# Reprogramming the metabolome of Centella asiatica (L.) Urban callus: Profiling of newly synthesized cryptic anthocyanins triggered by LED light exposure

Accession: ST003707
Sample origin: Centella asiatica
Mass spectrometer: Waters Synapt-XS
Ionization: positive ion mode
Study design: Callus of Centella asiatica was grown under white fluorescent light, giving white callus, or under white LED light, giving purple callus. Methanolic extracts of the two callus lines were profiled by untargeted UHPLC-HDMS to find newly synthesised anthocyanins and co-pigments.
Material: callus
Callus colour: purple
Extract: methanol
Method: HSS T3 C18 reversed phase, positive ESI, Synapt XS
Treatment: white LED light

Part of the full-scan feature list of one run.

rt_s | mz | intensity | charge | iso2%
438 | 217.116 | 3.3e2 | - | -
438 | 254.171 | 2.7e2 | - | -
438 | 296.165 | 2.4e2 | - | -
438 | 280.120 | 2.9e2 | - | -
439 | 300.117 | 6.5e2 | - | -
439 | 375.160 | 3.3e2 | - | -
439 | 180.118 | 4.1e2 | - | -
439 | 354.317 | 2.1e2 | - | -
439 | 351.199 | 4.3e2 | - | -
439 | 382.232 | 6.3e2 | 1 | -
439 | 404.157 | 2.6e2 | - | -
439 | 171.167 | 2.2e2 | - | -
440 | 190.070 | 4.0e2 | - | -
440 | 239.082 | 2.1e2 | - | -
441 | 537.290 | 2.0e2 | 1 | -
441 | 302.179 | 5.9e2 | - | -
441 | 379.135 | 2.7e2 | - | -
441 | 459.253 | 2.0e2 | - | -
441 | 419.193 | 5.2e2 | - | -
441 | 397.203 | 4.1e2 | - | -
441 | 537.277 | 3.1e2 | - | -
441 | 548.194 | 2.0e2 | - | -
442 | 397.113 | 4.5e2 | - | -
442 | 358.149 | 4.0e2 | 1 | -
442 | 375.127 | 6.6e2 | 1 | -
442 | 397.106 | 4.4e2 | - | -
442 | 341.119 | 2.7e2 | - | -
442 | 361.215 | 3.0e2 | - | -
442 | 475.218 | 2.6e2 | - | -
442 | 420.188 | 2.3e2 | - | -
443 | 397.208 | 4.1e2 | - | -
443 | 459.243 | 2.7e2 | - | -
443 | 417.222 | 2.4e2 | - | -
443 | 224.149 | 3.3e2 | - | -
443 | 163.089 | 3.0e2 | - | -
443 | 332.143 | 2.3e2 | - | -
443 | 289.071 | 2.2e2 | - | -
443 | 343.127 | 2.0e2 | - | -
444 | 358.195 | 4.1e2 | - | -
444 | 411.226 | 2.2e2 | - | -
444 | 209.101 | 2.6e2 | - | -
445 | 447.190 | 4.6e2 | - | -
445 | 249.084 | 4.5e2 | - | -
445 | 290.112 | 2.9e2 | - | -
445 | 493.216 | 2.2e2 | - | -
445 | 485.146 | 2.1e2 | - | -
445 | 355.232 | 2.0e2 | - | -
445 | 291.131 | 3.8e2 | - | -
445 | 344.216 | 2.0e2 | - | -
445 | 429.178 | 5.5e2 | 1 | -
445 | 178.077 | 3.7e2 | - | -
445 | 307.146 | 3.4e2 | - | -
445 | 393.156 | 2.3e2 | - | -
446 | 169.094 | 2.2e2 | - | -
446 | 359.199 | 6.7e2 | - | -
446 | 157.137 | 3.7e2 | - | -
446 | 289.076 | 2.0e2 | - | -
446 | 398.199 | 2.0e2 | - | -
447 | 397.207 | 6.0e2 | - | -
447 | 422.240 | 2.6e2 | 1 | -
447 | 361.217 | 2.0e2 | - | -
447 | 431.188 | 3.8e2 | - | -
447 | 158.976 | 2.0e2 | - | -
448 | 298.205 | 2.7e2 | - | -
448 | 179.084 | 2.1e2 | - | -
448 | 163.054 | 4.8e2 | - | -
448 | 338.177 | 2.2e2 | - | -
448 | 356.138 | 3.4e2 | - | -
449 | 330.196 | 3.4e2 | - | -
449 | 403.119 | 2.6e2 | - | -
449 | 354.313 | 2.2e2 | - | -
450 | 281.173 | 2.9e2 | - | -
450 | 200.007 | 3.4e2 | - | -
450 | 417.231 | 2.2e2 | - | -
450 | 280.123 | 2.3e2 | - | -
450 | 174.144 | 2.3e2 | - | -
451 | 217.174 | 5.2e2 | - | -
451 | 174.164 | 2.3e2 | - | -
451 | 158.017 | 2.0e2 | - | -
451 | 475.226 | 2.2e2 | 1 | -
452 | 406.193 | 2.6e2 | - | -
452 | 171.164 | 2.6e2 | - | -
452 | 396.201 | 2.5e2 | - | -
452 | 397.206 | 6.9e2 | - | -
452 | 209.147 | 4.3e2 | - | -
452 | 396.180 | 4.1e2 | - | -
452 | 187.143 | 3.2e2 | - | -
452 | 355.227 | 2.3e2 | - | -
452 | 401.141 | 4.7e2 | - | -
453 | 361.219 | 5.6e2 | 1 | -
453 | 338.171 | 2.5e2 | - | -
453 | 585.367 | 2.0e2 | - | -
454 | 585.344 | 3.9e2 | - | -
454 | 345.178 | 5.2e2 | - | -
454 | 408.261 | 4.4e2 | 1 | -
454 | 395.209 | 2.5e2 | - | -
455 | 147.058 | 7.2e2 | - | -
455 | 224.148 | 3.4e2 | - | -
455 | 302.089 | 3.3e2 | - | -
455 | 426.227 | 2.9e2 | - | -
455 | 370.227 | 2.8e2 | - | -
455 | 238.092 | 2.5e2 | - | -
455 | 370.244 | 2.2e2 | - | -
455 | 432.255 | 2.1e2 | - | -
455 | 343.132 | 3.0e2 | - | -
455 | 227.159 | 6.7e2 | - | -
455 | 361.164 | 2.6e2 | - | -
456 | 389.134 | 2.3e2 | - | -
456 | 195.132 | 5.9e2 | - | -
456 | 384.183 | 3.3e2 | 1 | -
456 | 389.142 | 2.7e2 | - | -
456 | 191.008 | 2.3e2 | - | -
456 | 158.111 | 5.7e2 | - | -
456 | 149.086 | 2.3e2 | - | -
456 | 414.123 | 2.2e2 | - | -
457 | 470.278 | 2.0e2 | - | -
457 | 287.153 | 2.4e2 | - | -
457 | 232.136 | 6.7e2 | - | -
457 | 214.106 | 4.8e2 | - | -
457 | 187.143 | 2.1e2 | - | -
458 | 171.163 | 2.7e2 | - | -
458 | 431.247 | 3.8e2 | - | -
458 | 475.218 | 2.1e2 | - | -
458 | 338.173 | 2.6e2 | - | -
458 | 287.150 | 2.5e2 | - | -
458 | 405.165 | 2.4e2 | - | -
458 | 404.160 | 2.0e2 | - | -
459 | 367.195 | 2.4e2 | - | -
459 | 367.185 | 2.4e2 | - | -
460 | 389.179 | 5.1e2 | - | -
460 | 376.194 | 2.5e2 | - | -
460 | 454.260 | 3.2e2 | - | -
460 | 358.192 | 2.7e2 | - | -
460 | 338.168 | 2.3e2 | - | -
460 | 461.164 | 2.0e2 | - | -
460 | 241.177 | 5.9e2 | - | -
460 | 195.083 | 4.7e2 | - | -
461 | 217.174 | 5.2e2 | - | -
461 | 378.247 | 4.3e2 | - | -
461 | 330.195 | 4.2e2 | - | -
461 | 387.158 | 2.1e2 | - | -
461 | 382.211 | 2.9e2 | - | -
461 | 479.306 | 2.5e2 | - | -
462 | 388.222 | 5.6e2 | - | -
462 | 382.199 | 2.4e2 | - | -
462 | 211.163 | 5.3e2 | - | -
462 | 391.236 | 2.2e2 | - | -
463 | 389.142 | 2.1e2 | - | -
463 | 531.209 | 4.9e2 | - | -
463 | 317.149 | 4.1e2 | - | -
463 | 354.315 | 2.1e2 | - | -
463 | 382.205 | 2.5e2 | - | -
464 | 312.195 | 5.4e2 | - | -
464 | 338.176 | 3.3e2 | - | -
464 | 401.142 | 2.0e2 | - | -
464 | 343.133 | 2.6e2 | - | -
464 | 224.146 | 2.6e2 | - | -
464 | 532.199 | 3.5e2 | - | -
464 | 412.133 | 2.3e2 | - | -
465 | 238.177 | 5.5e2 | - | -
465 | 207.085 | 4.8e2 | - | -
465 | 409.146 | 4.8e2 | - | -
465 | 404.192 | 4.6e2 | 1 | -
465 | 344.212 | 4.1e2 | - | -
465 | 418.169 | 3.0e2 | - | -
465 | 412.127 | 2.8e2 | - | -
465 | 225.096 | 7.1e2 | - | -
465 | 463.176 | 4.0e2 | 1 | -
465 | 245.114 | 2.9e2 | - | -
465 | 171.165 | 2.4e2 | - | -
465 | 263.124 | 2.4e2 | - | -
466 | 300.229 | 6.7e2 | 1 | -
466 | 283.199 | 5.6e2 | - | -
466 | 369.113 | 6.8e2 | 1 | -
466 | 225.146 | 3.4e2 | - | -
466 | 311.105 | 2.5e2 | 1 | -
466 | 305.184 | 5.5e2 | - | -
466 | 319.205 | 2.4e2 | - | -
466 | 326.172 | 3.0e2 | - | -
466 | 319.201 | 2.8e2 | - | -
467 | 391.192 | 6.4e2 | - | -
467 | 431.190 | 3.9e2 | - | -
467 | 431.201 | 3.3e2 | - | -
467 | 384.109 | 3.1e2 | - | -
467 | 280.123 | 2.6e2 | - | -
467 | 244.104 | 2.6e2 | - | -
467 | 359.202 | 2.0e2 | - | -
467 | 190.108 | 4.4e2 | - | -
467 | 247.189 | 2.9e2 | - | -
468 | 385.223 | 4.0e2 | 1 | -
468 | 313.158 | 3.8e2 | - | -
468 | 299.127 | 3.7e2 | - | -
468 | 442.268 | 2.0e2 | - | -
468 | 299.132 | 3.8e2 | - | -
468 | 516.258 | 3.7e2 | - | -
468 | 209.137 | 2.4e2 | - | -
468 | 428.247 | 2.5e2 | - | -
468 | 501.206 | 2.3e2 | - | -
469 | 350.180 | 6.1e2 | - | -
469 | 479.303 | 5.1e2 | - | -
469 | 211.163 | 4.9e2 | - | -
469 | 640.376 | 2.9e2 | - | -
469 | 355.229 | 2.6e2 | - | -
469 | 289.074 | 4.8e2 | - | -
469 | 223.590 | 4.1e2 | - | -
469 | 640.358 | 2.6e2 | - | -
469 | 457.158 | 3.5e2 | - | -
469 | 323.155 | 2.4e2 | - | -
469 | 467.270 | 4.3e2 | - | -
469 | 503.255 | 2.7e2 | 1 | -
469 | 171.163 | 2.7e2 | - | -
469 | 354.319 | 2.1e2 | - | -
470 | 334.172 | 4.0e2 | - | -
470 | 241.176 | 3.5e2 | - | -
470 | 399.125 | 3.1e2 | - | -
470 | 503.274 | 2.5e2 | - | -
470 | 378.141 | 2.2e2 | - | -
470 | 209.148 | 3.5e2 | - | -
470 | 176.090 | 3.1e2 | - | -
470 | 187.144 | 2.3e2 | - | -
470 | 268.188 | 2.0e2 | - | -
471 | 507.210 | 4.1e2 | - | -
471 | 428.252 | 3.1e2 | - | -
471 | 158.975 | 2.4e2 | - | -
471 | 238.175 | 4.1e2 | - | -
471 | 330.148 | 3.6e2 | - | -
471 | 191.011 | 2.1e2 | - | -
471 | 200.007 | 3.6e2 | - | -
471 | 447.228 | 2.2e2 | - | -
472 | 238.177 | 5.2e2 | - | -
472 | 405.212 | 3.6e2 | - | -
472 | 384.182 | 2.9e2 | - | -
472 | 439.214 | 3.9e2 | - | -
472 | 389.137 | 2.6e2 | - | -
472 | 303.138 | 2.5e2 | - | -
472 | 427.196 | 4.0e2 | - | -
472 | 442.278 | 2.1e2 | - | -
472 | 227.106 | 5.3e2 | - | -
472 | 447.182 | 2.8e2 | 1 | -
473 | 225.145 | 3.4e2 | - | -
473 | 301.101 | 3.5e2 | - | -
473 | 425.233 | 2.2e2 | - | -
473 | 245.115 | 3.0e2 | - | -
473 | 441.146 | 2.2e2 | - | -
473 | 224.149 | 3.8e2 | - | -
473 | 245.122 | 2.7e2 | - | -
473 | 423.126 | 2.7e2 | - | -
473 | 163.091 | 2.4e2 | - | -
473 | 441.140 | 2.0e2 | - | -
473 | 535.152 | 2.0e2 | - | -
474 | 442.276 | 2.1e2 | - | -
474 | 423.131 | 2.9e2 | - | -
474 | 343.132 | 2.2e2 | - | -
474 | 445.168 | 3.9e2 | - | -
474 | 160.148 | 2.4e2 | - | -
475 | 191.010 | 2.3e2 | - | -
475 | 328.219 | 2.1e2 | - | -
475 | 247.189 | 2.1e2 | - | -
475 | 420.130 | 2.0e2 | - | -
476 | 300.183 | 7.1e2 | - | -
476 | 398.142 | 3.4e2 | - | -
476 | 464.221 | 3.2e2 | - | -
476 | 469.174 | 3.0e2 | - | -
476 | 464.214 | 3.6e2 | 1 | -
476 | 355.231 | 2.6e2 | - | -
476 | 158.975 | 2.1e2 | - | -
476 | 472.187 | 2.3e2 | - | -
476 | 354.317 | 2.2e2 | - | -
477 | 400.215 | 3.9e2 | - | -
477 | 373.216 | 2.1e2 | - | -
477 | 405.176 | 4.4e2 | - | -
477 | 277.144 | 2.7e2 | - | -
477 | 441.268 | 3.8e2 | - | -
477 | 409.207 | 3.5e2 | - | -
477 | 426.235 | 3.3e2 | - | -
477 | 181.114 | 2.2e2 | - | -
477 | 405.169 | 4.6e2 | - | -
478 | 245.206 | 3.0e2 | - | -
478 | 214.105 | 2.3e2 | - | -
478 | 247.186 | 2.2e2 | - | -
478 | 516.259 | 5.5e2 | - | -
478 | 249.085 | 4.6e2 | - | -
478 | 370.201 | 4.4e2 | - | -
478 | 387.148 | 3.2e2 | - | -
478 | 280.124 | 2.2e2 | - | -
478 | 651.321 | 2.0e2 | 1 | -
479 | 405.160 | 3.5e2 | - | -
479 | 597.312 | 3.1e2 | - | -
479 | 158.111 | 2.9e2 | - | -
479 | 520.212 | 2.7e2 | - | -
479 | 651.308 | 2.2e2 | - | -
479 | 249.082 | 6.2e2 | - | -
479 | 597.328 | 3.0e2 | - | -
479 | 349.182 | 4.1e2 | - | -
479 | 174.145 | 2.0e2 | - | -
480 | 231.071 | 5.4e2 | - | -
480 | 411.154 | 3.9e2 | - | -
480 | 324.223 | 2.4e2 | - | -
480 | 354.318 | 2.1e2 | - | -
480 | 445.215 | 2.0e2 | - | -
480 | 348.137 | 4.0e2 | 1 | -
480 | 305.179 | 3.2e2 | - | -
480 | 300.183 | 3.2e2 | 1 | -
480 | 248.136 | 2.8e2 | - | -
480 | 429.180 | 2.3e2 | - | -
480 | 464.218 | 5.2e2 | 1 | -
480 | 469.174 | 4.0e2 | 1 | -
481 | 300.179 | 3.4e2 | 1 | -
481 | 405.212 | 3.2e2 | - | -
481 | 224.146 | 3.0e2 | - | -
481 | 291.161 | 2.5e2 | - | -
481 | 440.157 | 4.9e2 | - | -
481 | 539.290 | 2.7e2 | - | -
481 | 244.120 | 2.2e2 | - | -
481 | 160.149 | 2.2e2 | - | -
481 | 247.187 | 2.0e2 | - | -
482 | 486.203 | 4.2e2 | 1 | -
482 | 469.188 | 2.0e2 | - | -
482 | 422.241 | 5.9e2 | - | -
482 | 185.144 | 2.3e2 | - | -
482 | 486.196 | 4.9e2 | 1 | -
483 | 199.105 | 4.0e2 | - | -
483 | 158.974 | 2.3e2 | - | -
483 | 187.144 | 2.3e2 | - | -
483 | 273.137 | 2.2e2 | - | -
483 | 371.216 | 2.2e2 | - | -
484 | 375.161 | 6.0e2 | - | -
484 | 195.131 | 4.8e2 | - | -
484 | 553.344 | 3.0e2 | 1 | -
484 | 371.200 | 2.0e2 | - | -
484 | 467.162 | 4.4e2 | - | -
485 | 404.193 | 3.6e2 | - | -
485 | 462.202 | 3.2e2 | - | -
485 | 179.085 | 3.0e2 | - | -
485 | 366.318 | 3.5e2 | - | -
486 | 191.014 | 2.2e2 | - | -
486 | 247.133 | 2.2e2 | - | -
486 | 245.122 | 3.2e2 | - | -
486 | 427.243 | 2.1e2 | - | -
486 | 200.007 | 3.5e2 | - | -
486 | 448.214 | 2.8e2 | - | -
486 | 448.235 | 2.5e2 | - | -
487 | 536.169 | 2.2e2 | - | -
487 | 407.231 | 2.1e2 | - | -
487 | 288.182 | 3.1e2 | - | -
487 | 280.119 | 2.3e2 | - | -
488 | 539.296 | 4.4e2 | - | -
488 | 280.138 | 3.9e2 | - | -
488 | 171.164 | 3.0e2 | - | -
488 | 194.136 | 2.3e2 | - | -
488 | 204.086 | 3.7e2 | - | -
488 | 262.131 | 3.6e2 | - | -
488 | 186.072 | 4.3e2 | - | -
489 | 262.135 | 4.1e2 | - | -
489 | 178.074 | 4.1e2 | - | -
489 | 332.104 | 3.9e2 | - | -
489 | 459.166 | 3.6e2 | - | -
489 | 366.320 | 2.0e2 | - | -
490 | 190.108 | 5.6e2 | - | -
490 | 312.127 | 4.9e2 | - | -
490 | 163.089 | 2.0e2 | - | -
490 | 372.244 | 2.0e2 | - | -
490 | 446.202 | 4.0e2 | - | -
490 | 451.160 | 2.2e2 | - | -
490 | 354.317 | 2.2e2 | - | -
491 | 178.101 | 3.5e2 | - | -
491 | 245.119 | 3.0e2 | - | -
491 | 191.011 | 2.0e2 | - | -
491 | 245.115 | 3.0e2 | - | -
491 | 227.107 | 3.9e2 | - | -
491 | 224.149 | 3.0e2 | - | -
492 | 443.207 | 6.4e2 | 1 | 33
492 | 396.220 | 5.5e2 | - | -
492 | 370.203 | 5.4e2 | - | -
492 | 243.155 | 5.2e2 | - | -
492 | 382.206 | 3.3e2 | - | -
492 | 401.175 | 5.6e2 | 1 | -
492 | 387.161 | 4.3e2 | - | -
493 | 354.232 | 3.8e2 | 1 | -
493 | 364.303 | 2.4e2 | - | -
493 | 300.218 | 3.6e2 | - | -
493 | 355.137 | 7.1e2 | 1 | -
493 | 245.210 | 4.3e2 | - | -
493 | 354.313 | 2.5e2 | - | -
494 | 327.231 | 3.4e2 | - | -
494 | 349.215 | 3.6e2 | - | -
494 | 461.184 | 4.2e2 | - | -
494 | 185.144 | 2.0e2 | - | -
494 | 358.232 | 2.0e2 | - | -
495 | 332.702 | 2.6e2 | - | -
495 | 535.151 | 2.1e2 | - | -
495 | 263.158 | 2.0e2 | - | -
496 | 314.181 | 2.2e2 | - | -
496 | 417.176 | 2.1e2 | - | -
497 | 281.175 | 4.9e2 | - | -
497 | 438.167 | 2.0e2 | - | -
497 | 293.143 | 5.6e2 | - | -
497 | 357.148 | 5.2e2 | 1 | -
497 | 177.071 | 4.3e2 | - | -
497 | 302.172 | 3.6e2 | - | -
